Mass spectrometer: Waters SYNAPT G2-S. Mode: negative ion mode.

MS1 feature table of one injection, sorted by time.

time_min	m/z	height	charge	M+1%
12.53	166.982	6.8e2	-	-
12.53	297.243	5.4e2	-	-
12.53	167.975	5.0e2	-	-
12.54	385.311	1.5e3	-	-
12.56	283.109	4.0e2	-	-
12.58	396.347	1.2e3	-	-
12.58	256.846	6.0e2	-	-
12.59	297.279	5.2e2	-	-
12.61	972.555	4.6e2	1	68
12.63	601.412	1.0e3	-	-
12.66	381.374	7.0e2	-	-
12.66	458.289	6.2e2	-	-
12.66	196.024	5.9e2	-	-
12.66	209.079	5.1e2	-	-
12.67	100.934	2.3e3	-	-
12.69	660.412	4.1e2	-	-
12.71	492.259	4.3e2	-	-
12.73	238.912	3.0e3	-	-
12.73	457.286	1.8e3	-	-
12.73	589.515	1.6e3	1	35
12.73	327.290	1.2e3	-	-
12.73	277.184	1.1e3	-	-
12.73	873.698	8.6e2	1	59
12.73	528.270	6.9e2	1	44
12.73	192.911	6.8e2	-	-
12.73	321.209	6.4e2	-	-
12.73	235.099	6.4e2	-	-
12.73	419.237	6.4e2	-	-
12.73	263.131	6.3e2	-	-
12.73	397.239	5.6e2	-	-
12.73	135.894	5.1e2	-	-
12.74	293.178	4.3e3	-	-
12.74	341.269	4.0e3	1	23
12.74	160.935	3.8e3	-	-
12.74	381.194	2.9e3	1	15
12.74	421.225	2.8e3	1	17
12.74	279.163	2.5e3	1	18
12.74	660.422	2.4e3	1	45
12.74	199.851	1.9e3	-	-
12.74	195.906	1.8e3	-	-
12.74	266.151	1.4e3	-	-
12.74	337.204	1.4e3	-	-
12.74	223.028	1.4e3	-	-
12.74	176.895	1.3e3	-	-
12.74	251.131	1.2e3	1	18
12.74	500.276	1.2e3	-	-
12.74	214.859	1.2e3	-	-
12.74	277.122	1.2e3	-	-
12.74	524.276	1.2e3	1	25
12.74	919.706	9.7e2	1	53
12.74	177.902	9.7e2	-	-
12.74	316.890	9.6e2	-	-
12.74	353.268	9.4e2	1	28
12.74	295.158	8.3e2	-	-
12.74	353.199	6.9e2	-	-
12.74	525.281	6.6e2	-	-
12.74	237.916	6.6e2	-	-
12.74	196.904	6.4e2	-	-
12.74	323.189	6.3e2	-	-
12.74	100.926	6.2e2	-	-
12.74	303.198	6.2e2	-	-
12.74	381.229	5.8e2	-	-
12.74	239.912	5.2e2	-	-
12.74	339.200	5.1e2	-	-
12.74	161.936	4.7e2	-	-
12.74	397.231	4.6e2	-	-
12.74	395.245	4.6e2	-	-
12.74	505.334	4.4e2	1	32
12.74	526.291	4.2e2	-	-
12.74	385.237	4.2e2	-	-
12.76	427.320	1.9e3	-	-
12.76	491.259	1.8e3	-	-
12.76	114.934	1.6e3	-	-
12.76	118.927	1.5e3	-	-
12.76	159.939	9.5e2	-	-
12.76	97.933	6.2e2	-	-
12.76	378.269	6.2e2	-	-
12.76	573.393	5.5e2	-	-
12.76	339.182	4.9e2	-	-
12.76	267.143	4.8e2	-	-
12.76	343.226	4.8e2	-	-
12.76	607.417	4.7e2	-	-
12.76	369.300	4.5e2	-	-
12.76	154.947	4.2e2	-	-
12.78	327.232	2.3e3	1	19
12.78	377.267	1.5e3	-	-
12.78	277.147	4.5e2	-	-
12.79	187.097	1.1e3	-	-
12.79	294.181	7.1e2	-	-
12.79	213.015	6.9e2	-	-
12.79	419.352	6.8e2	-	-
12.79	196.026	5.5e2	-	-
12.79	583.409	5.2e2	-	-
12.79	459.327	5.1e2	-	-
12.79	134.007	4.1e2	-	-
12.81	335.294	2.9e3	1	24
12.81	265.874	4.1e2	-	-
12.84	353.304	7.5e2	-	-
12.84	435.218	5.2e2	-	-
12.84	143.923	4.9e2	-	-
12.86	359.152	3.1e3	-	-
12.86	427.214	2.5e3	1	41
12.86	479.222	4.0e2	-	-
12.89	355.285	8.8e2	-	-
12.89	325.310	5.0e2	1	35
12.91	561.375	4.6e2	1	41
12.91	321.214	4.2e2	-	-
12.94	383.315	5.4e2	-	-
12.98	607.292	2.2e3	-	-
12.98	255.233	1.8e3	1	26
12.98	225.150	5.3e2	-	-
13.02	922.540	2.2e3	1	49
13.04	297.279	8.0e2	-	-
13.06	365.341	2.0e3	1	25
13.07	327.290	1.9e3	-	-
13.07	118.932	5.0e2	-	-
13.07	383.351	4.6e2	-	-
13.09	633.435	4.1e2	-	-
13.11	439.251	4.4e2	-	-
13.13	339.326	2.2e3	1	30
13.14	341.003	6.4e2	-	-
13.14	491.254	6.2e2	-	-
13.18	605.403	4.0e3	1	34
13.18	705.329	6.7e2	-	-
13.18	673.393	5.2e2	1	45
13.21	297.279	2.1e3	-	-
13.27	605.374	3.1e3	1	46
13.34	209.081	4.1e2	-	-
13.39	948.555	4.1e3	1	58
13.39	97.934	3.9e3	-	-
13.39	139.929	3.3e3	-	-
13.39	143.923	2.4e3	-	-
13.39	489.277	2.1e3	1	25
13.39	235.101	2.1e3	-	-
13.39	887.526	1.9e3	1	55
13.39	276.030	1.4e3	-	-
13.39	579.386	1.1e3	-	-
13.39	96.960	9.6e2	-	-
13.39	778.498	5.4e2	-	-
13.39	758.471	5.4e2	-	-
13.39	281.141	5.3e2	-	-
13.41	339.184	4.7e3	-	-
13.41	277.147	4.4e3	-	-
13.41	323.190	4.0e3	-	-
13.41	198.864	3.4e3	-	-
13.41	115.921	2.9e3	-	-
13.41	397.225	2.9e3	-	-
13.41	351.221	2.9e3	1	16
13.41	381.230	2.9e3	-	-
13.41	294.831	2.5e3	-	-
13.41	297.152	2.1e3	-	-
13.41	367.215	2.0e3	-	-
13.41	383.210	1.9e3	-	-
13.41	1022.466	1.8e3	1	64
13.41	222.840	1.5e3	-	-
13.41	425.258	1.3e3	-	-
13.41	512.267	1.3e3	-	-
13.41	283.110	1.3e3	-	-
13.41	988.453	1.2e3	-	-
13.41	542.277	1.0e3	-	-
13.41	721.256	1.0e3	-	-
13.41	477.302	9.8e2	-	-
13.41	463.286	9.5e2	-	-
13.41	679.313	7.6e2	-	-
13.41	471.262	6.4e2	-	-
13.41	331.231	5.2e2	-	-
13.41	239.835	4.0e2	-	-
13.42	321.210	4.7e3	1	21
13.42	600.201	4.6e3	1	35
13.42	514.282	4.5e3	1	28
13.42	135.895	4.2e3	-	-
13.42	624.199	4.0e3	1	46
13.42	114.934	3.2e3	-	-
13.42	1048.480	2.8e3	1	70
13.42	118.927	2.7e3	-	-
13.42	275.168	2.4e3	1	21
13.42	277.184	2.1e3	1	21
13.42	283.781	2.1e3	-	-
13.42	132.900	2.0e3	-	-
13.42	697.247	1.6e3	-	-
13.42	512.615	1.6e3	-	-
13.42	325.183	1.4e3	-	-
13.42	137.892	1.4e3	-	-
13.42	405.139	1.3e3	-	-
13.42	303.199	1.3e3	-	-
13.42	100.926	1.2e3	-	-
13.42	695.240	1.1e3	-	-
13.42	627.218	1.1e3	-	-
13.42	908.411	1.0e3	-	-
13.42	628.233	7.6e2	-	-
13.42	608.265	7.1e2	-	-
13.42	576.202	7.0e2	-	-
13.42	463.290	6.8e2	-	-
13.42	395.245	5.4e2	-	-
13.42	528.271	5.3e2	-	-
13.42	101.924	4.4e2	-	-
13.44	437.266	2.5e3	1	33
13.44	839.159	2.4e3	1	42
13.44	640.289	2.2e3	1	30
13.44	595.317	2.1e3	1	34
13.44	621.332	1.5e3	-	-
13.44	208.824	1.4e3	-	-
13.44	238.835	1.2e3	-	-
13.44	412.689	1.1e3	-	-
13.44	580.233	9.9e2	-	-
13.44	808.483	9.5e2	1	47
13.44	597.301	7.8e2	-	-
13.44	511.303	7.8e2	-	-
13.44	174.863	7.1e2	-	-
13.44	598.185	6.9e2	-	-
13.44	476.278	6.5e2	-	-
13.44	662.328	5.6e2	-	-
13.44	574.266	4.5e2	-	-
13.46	568.359	2.3e3	1	26
13.46	508.339	2.0e3	1	32
13.46	582.375	1.2e3	1	34
13.46	480.307	1.1e3	1	41
13.46	666.396	8.4e2	-	-
13.46	522.356	8.3e2	-	-
13.46	613.334	7.6e2	-	-
13.46	528.309	7.4e2	-	-
13.46	254.852	6.8e2	-	-
13.46	445.131	6.6e2	-	-
13.46	686.327	5.3e2	-	-
13.46	664.194	4.8e2	-	-
13.46	303.233	4.1e2	-	-
13.47	500.276	3.6e3	1	25
13.47	667.305	2.8e3	1	22
13.47	546.279	1.5e3	1	33
13.47	195.905	1.1e3	-	-
13.47	176.896	8.2e2	-	-
13.47	592.262	7.4e2	-	-
13.47	568.266	7.2e2	-	-
13.47	478.291	5.0e2	-	-
13.47	657.275	4.9e2	-	-
13.47	609.424	4.9e2	-	-
13.49	519.275	9.3e2	2	55
13.49	498.260	8.1e2	-	-
13.49	177.903	7.4e2	-	-
13.49	333.134	5.5e2	-	-
13.49	735.289	5.0e2	-	-
13.49	275.884	4.0e2	-	-
13.51	288.618	9.5e2	2	36
13.51	264.855	8.9e2	-	-
13.51	521.272	5.1e2	-	-
13.51	504.771	4.6e2	-	-
13.53	332.135	1.5e3	2	48
13.53	468.702	1.5e3	2	55
13.53	300.809	1.2e3	1	24
13.53	325.126	9.2e2	2	48
13.53	281.620	7.9e2	2	53
13.53	368.796	7.6e2	-	-
13.53	584.231	7.6e2	1	25
13.53	436.783	5.4e2	-	-
13.53	373.202	4.7e2	-	-
13.53	238.077	4.6e2	-	-
13.53	360.148	4.1e2	2	44
13.54	513.274	3.4e3	2	67
13.54	268.868	7.5e2	1	21
13.54	398.868	5.8e2	-	-
13.54	150.916	5.7e2	-	-
13.54	324.118	5.1e2	-	-
13.54	614.264	4.8e2	-	-
13.57	520.778	5.6e2	-	-
13.57	240.910	4.9e2	-	-
13.57	687.258	4.8e2	-	-
13.59	342.872	2.9e3	1	18
13.59	296.616	7.4e2	2	44
13.59	200.881	6.3e2	-	-
13.59	279.613	6.2e2	2	54
13.59	466.854	5.2e2	-	-
13.59	246.076	4.5e2	-	-
13.59	138.911	4.3e2	-	-
13.61	274.885	4.7e3	1	15
13.61	318.131	1.3e3	2	38
13.61	404.841	5.7e2	-	-
13.61	114.934	5.5e2	-	-
13.61	332.843	5.2e2	-	-
13.61	608.803	4.0e2	-	-
13.62	657.246	7.9e2	-	-
13.62	336.856	4.8e2	-	-
13.64	206.898	3.2e3	1	17
13.64	398.865	7.2e2	-	-
13.64	534.840	6.0e2	-	-
13.64	157.012	5.8e2	-	-
13.66	410.859	2.1e3	1	20
13.66	478.846	1.9e3	1	19
13.66	306.918	1.0e3	-	-
13.66	592.869	5.6e2	-	-
13.66	308.915	5.1e2	-	-
13.66	240.929	4.2e2	-	-
13.67	750.795	1.7e3	1	31
13.67	886.770	1.7e3	1	31
13.67	682.807	1.6e3	1	20
13.67	546.833	1.6e3	-	-
13.67	614.821	1.3e3	1	33
13.67	442.892	1.1e3	-	-
13.67	238.931	1.0e3	-	-
13.67	510.880	9.5e2	-	-
13.67	578.868	8.8e2	-	-
13.67	102.957	8.6e2	-	-
13.67	394.888	8.1e2	-	-
13.67	864.824	7.6e2	1	85
13.67	258.916	7.4e2	-	-
13.67	728.848	7.0e2	-	-
13.67	524.887	5.7e2	-	-
13.67	857.828	4.9e2	-	-
13.67	942.773	4.5e2	-	-
13.69	1064.803	3.1e3	-	-
13.69	954.757	1.6e3	1	25
13.69	818.781	1.4e3	1	29
13.69	1072.788	1.2e3	-	-
13.69	1022.745	1.1e3	1	41
13.69	374.906	9.0e2	-	-
13.69	718.853	9.0e2	-	-
13.69	1009.781	8.1e2	-	-
13.69	864.817	7.9e2	1	82
13.69	907.800	7.6e2	-	-
13.69	970.725	7.5e2	-	-
13.69	948.771	7.4e2	-	-
13.69	714.842	7.2e2	-	-
13.69	932.809	7.2e2	-	-
13.69	983.772	6.7e2	-	-
13.69	915.789	6.5e2	-	-
13.69	796.831	6.5e2	-	-
13.69	562.897	6.4e2	-	-
13.69	880.790	6.2e2	-	-
13.69	850.810	6.1e2	-	-
13.69	646.857	5.9e2	-	-
13.69	929.331	5.9e2	-	-
13.69	854.824	5.8e2	-	-
13.69	1074.775	5.7e2	-	-
13.69	943.779	5.5e2	-	-
13.69	1068.774	5.4e2	-	-
13.69	462.878	5.0e2	-	-
13.69	630.883	4.8e2	-	-
13.69	1038.714	4.7e2	-	-
13.69	456.899	4.4e2	-	-
13.69	952.769	4.1e2	-	-
13.71	996.816	4.5e3	1	12
13.71	876.816	3.5e3	1	17
13.71	808.830	3.3e3	1	19
13.71	740.844	3.3e3	1	17
13.71	944.802	3.2e3	1	19
13.71	1132.791	2.4e3	-	-
13.71	1004.802	2.3e3	-	-
13.71	1012.789	2.1e3	1	27
13.71	894.836	2.1e3	-	-
13.71	936.817	2.0e3	-	-
13.71	962.822	2.0e3	-	-
13.71	1080.774	1.9e3	-	-
13.71	970.811	1.9e3	-	-
13.71	902.825	1.8e3	-	-
13.71	1148.764	1.7e3	-	-
13.71	868.831	1.6e3	-	-
13.71	1030.814	1.6e3	-	-
13.71	826.850	1.4e3	-	-
13.71	834.837	1.3e3	-	-
13.71	650.866	1.1e3	-	-
13.71	190.928	9.9e2	-	-
13.71	978.794	9.0e2	-	-
13.71	800.845	8.6e2	-	-
13.71	766.853	8.5e2	-	-
13.71	786.839	8.4e2	-	-
13.71	938.800	7.7e2	-	-
13.71	972.796	7.0e2	-	-
13.71	290.948	6.8e2	-	-
13.71	1039.298	6.5e2	-	-
13.71	782.824	6.4e2	-	-
13.71	902.743	6.2e2	-	-
13.71	1005.306	6.2e2	-	-
13.71	1016.767	6.1e2	-	-
13.71	802.812	6.0e2	-	-
13.71	1158.715	5.9e2	-	-
13.71	842.822	5.8e2	-	-
13.71	1077.767	5.8e2	-	-
13.71	922.811	5.5e2	-	-
13.71	925.820	5.3e2	-	-
13.71	726.875	5.3e2	-	-
13.71	1090.734	4.9e2	-	-
13.71	991.797	4.8e2	-	-
13.71	1136.770	4.7e2	-	-
13.71	1084.750	4.5e2	-	-
13.71	494.910	4.4e2	-	-
13.71	918.799	4.3e2	-	-
13.71	839.812	4.2e2	-	-
13.71	600.851	4.1e2	-	-
13.73	536.882	4.2e3	1	11
13.73	672.857	3.5e3	1	16
13.73	468.895	3.4e3	-	-
13.73	400.908	2.1e3	-	-
13.73	514.891	1.9e3	-	-
13.73	326.902	1.1e3	-	-
13.73	756.816	1.0e3	-	-
13.73	426.923	9.4e2	-	-
13.73	960.776	9.2e2	-	-
13.73	824.802	9.2e2	-	-
13.73	1028.764	8.8e2	-	-
13.73	870.805	8.4e2	-	-
13.73	688.830	7.0e2	-	-
